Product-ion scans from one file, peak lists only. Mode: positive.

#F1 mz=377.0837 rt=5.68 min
mz:56.9645 int:100
mz:70.0646 int:44
mz:89.0380 int:80
mz:116.9855 int:39
mz:117.0332 int:58
mz:125.0600 int:43
mz:221.0289 int:52

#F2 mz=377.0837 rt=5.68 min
mz:56.9645 int:100
mz:70.0646 int:17
mz:89.0380 int:64
mz:96.0615 int:26

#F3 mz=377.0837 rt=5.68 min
mz:56.9646 int:100
mz:70.0645 int:52
mz:89.0380 int:79
mz:96.0615 int:41
mz:117.0332 int:59
mz:124.0569 int:41
mz:125.0601 int:55
mz:221.0291 int:54

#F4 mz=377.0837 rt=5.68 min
mz:56.9645 int:100
mz:70.0646 int:30
mz:89.0380 int:73
mz:95.0582 int:42
mz:96.0616 int:57

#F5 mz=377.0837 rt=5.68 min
mz:56.9645 int:100
mz:70.0646 int:54
mz:89.0381 int:83
mz:96.0615 int:49
mz:117.0331 int:58
mz:125.0601 int:72
mz:135.0438 int:48
mz:221.0293 int:43

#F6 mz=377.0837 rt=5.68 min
mz:56.9645 int:66
mz:70.0645 int:67
mz:116.9856 int:64
mz:117.0332 int:65
mz:124.0567 int:100
mz:125.0601 int:69
mz:221.0289 int:90

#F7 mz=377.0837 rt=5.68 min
mz:56.9645 int:100
mz:70.0645 int:37
mz:89.0379 int:64
mz:98.9748 int:32
mz:117.0332 int:46
mz:221.0293 int:44

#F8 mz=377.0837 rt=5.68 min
mz:56.9645 int:100
mz:70.0645 int:34
mz:89.0380 int:81
mz:96.0614 int:35
mz:117.0331 int:33

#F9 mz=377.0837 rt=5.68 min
mz:56.9646 int:90
mz:70.0646 int:80
mz:117.0332 int:80
mz:124.0568 int:98
mz:125.0603 int:76
mz:145.0284 int:83
mz:153.0549 int:78
mz:154.0583 int:100
mz:221.0292 int:72

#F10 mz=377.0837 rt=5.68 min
mz:56.9645 int:96
mz:70.0646 int:66
mz:89.0379 int:62
mz:98.9750 int:80
mz:116.9855 int:64
mz:117.0332 int:88
mz:145.0282 int:72
mz:221.0291 int:100

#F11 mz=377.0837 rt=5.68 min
mz:56.9645 int:100
mz:70.0646 int:33
mz:89.0380 int:73
mz:95.0581 int:38
mz:96.0616 int:54
mz:117.0331 int:34

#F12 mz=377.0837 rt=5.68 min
mz:56.9645 int:100
mz:70.0645 int:69
mz:89.0380 int:72
mz:96.0615 int:67
mz:117.0332 int:51
mz:125.0601 int:55

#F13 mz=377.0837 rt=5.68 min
mz:56.9645 int:61
mz:70.0645 int:69
mz:125.0600 int:49
mz:210.7363 int:100

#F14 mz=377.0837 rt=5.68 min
mz:56.9645 int:100
mz:70.0646 int:23
mz:89.0380 int:56
mz:210.7301 int:46

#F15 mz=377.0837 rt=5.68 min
mz:56.9646 int:88
mz:70.0645 int:85
mz:98.9749 int:80
mz:116.9855 int:84
mz:117.0331 int:87
mz:145.0284 int:100

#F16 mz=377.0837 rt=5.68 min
mz:56.9645 int:100
mz:70.0646 int:54
mz:89.0380 int:68
mz:95.0582 int:42
mz:96.0615 int:65

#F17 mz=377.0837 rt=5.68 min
mz:56.9645 int:100
mz:70.0646 int:59
mz:89.0379 int:54
mz:117.0332 int:44

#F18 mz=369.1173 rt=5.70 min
mz:369.1174 int:100

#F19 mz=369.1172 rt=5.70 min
mz:89.0380 int:63
mz:117.0330 int:36
mz:145.0281 int:54
mz:177.0543 int:100
mz:369.1147 int:42

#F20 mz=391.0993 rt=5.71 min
mz:391.0989 int:100

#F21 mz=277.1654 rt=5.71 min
mz:277.1653 int:100

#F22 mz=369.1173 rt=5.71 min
mz:89.0380 int:61
mz:117.0330 int:39
mz:145.0281 int:47
mz:177.0544 int:100
mz:369.1142 int:41

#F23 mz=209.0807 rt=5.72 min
mz:209.0806 int:100

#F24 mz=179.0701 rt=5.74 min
mz:175.0751 int:5
mz:179.0700 int:100

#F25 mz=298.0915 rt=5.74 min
mz:298.0914 int:100

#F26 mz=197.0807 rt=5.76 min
mz:197.0806 int:100

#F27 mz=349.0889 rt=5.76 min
mz:56.9645 int:38
mz:84.0802 int:89
mz:91.0537 int:65
mz:112.1117 int:85
mz:119.0491 int:54
mz:129.1383 int:78
mz:147.0438 int:100
mz:149.0594 int:40
mz:177.0543 int:69
mz:181.0494 int:41
mz:185.0419 int:38
mz:204.1013 int:45
mz:275.1749 int:58

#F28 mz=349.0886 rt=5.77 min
mz:347.0895 int:8
mz:349.0886 int:100

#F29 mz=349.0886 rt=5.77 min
mz:65.0382 int:62
mz:84.0802 int:50
mz:91.0538 int:58
mz:147.0439 int:68
mz:177.0544 int:79
mz:181.0495 int:52
mz:185.0419 int:100
mz:349.0899 int:71

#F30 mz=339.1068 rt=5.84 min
mz:339.1067 int:100

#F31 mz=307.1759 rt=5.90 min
mz:307.1759 int:100

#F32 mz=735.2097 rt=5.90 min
mz:735.2098 int:100

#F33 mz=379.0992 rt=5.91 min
mz:379.0992 int:100

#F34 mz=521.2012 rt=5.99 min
mz:521.2012 int:100

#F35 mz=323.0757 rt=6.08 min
mz:323.0757 int:100

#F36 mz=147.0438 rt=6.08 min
mz:147.0438 int:100

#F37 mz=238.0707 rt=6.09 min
mz:238.0706 int:100

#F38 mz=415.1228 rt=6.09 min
mz:415.1227 int:100

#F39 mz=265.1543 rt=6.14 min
mz:265.1543 int:100

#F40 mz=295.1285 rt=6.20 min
mz:295.1284 int:100

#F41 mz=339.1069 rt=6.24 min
mz:337.1043 int:4
mz:339.1070 int:100

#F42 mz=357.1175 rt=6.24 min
mz:357.1175 int:100

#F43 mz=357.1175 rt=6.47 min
mz:355.1180 int:26
mz:357.1175 int:100

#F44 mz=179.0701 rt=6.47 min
mz:175.0751 int:3
mz:179.0701 int:100

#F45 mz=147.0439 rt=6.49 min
mz:147.0439 int:100

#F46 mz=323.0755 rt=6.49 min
mz:323.0756 int:100

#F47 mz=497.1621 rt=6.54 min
mz:497.1623 int:100

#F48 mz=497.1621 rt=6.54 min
mz:147.0439 int:1
mz:209.7568 int:2
mz:336.7471 int:1
mz:386.7470 int:1
mz:392.7584 int:1
mz:440.7221 int:1
mz:442.7374 int:1
mz:497.1622 int:100

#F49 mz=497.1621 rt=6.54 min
mz:209.7598 int:2
mz:386.7475 int:1
mz:392.7584 int:1
mz:442.7381 int:2
mz:497.1623 int:100

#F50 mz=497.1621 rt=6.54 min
mz:209.7575 int:2
mz:336.7473 int:1
mz:386.7473 int:1
mz:392.7579 int:1
mz:440.7214 int:1
mz:442.7372 int:1
mz:497.1625 int:100

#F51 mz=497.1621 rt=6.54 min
mz:147.0438 int:2
mz:336.7466 int:1
mz:386.7473 int:1
mz:392.7581 int:1
mz:440.7220 int:1
mz:442.7375 int:2
mz:497.1623 int:100
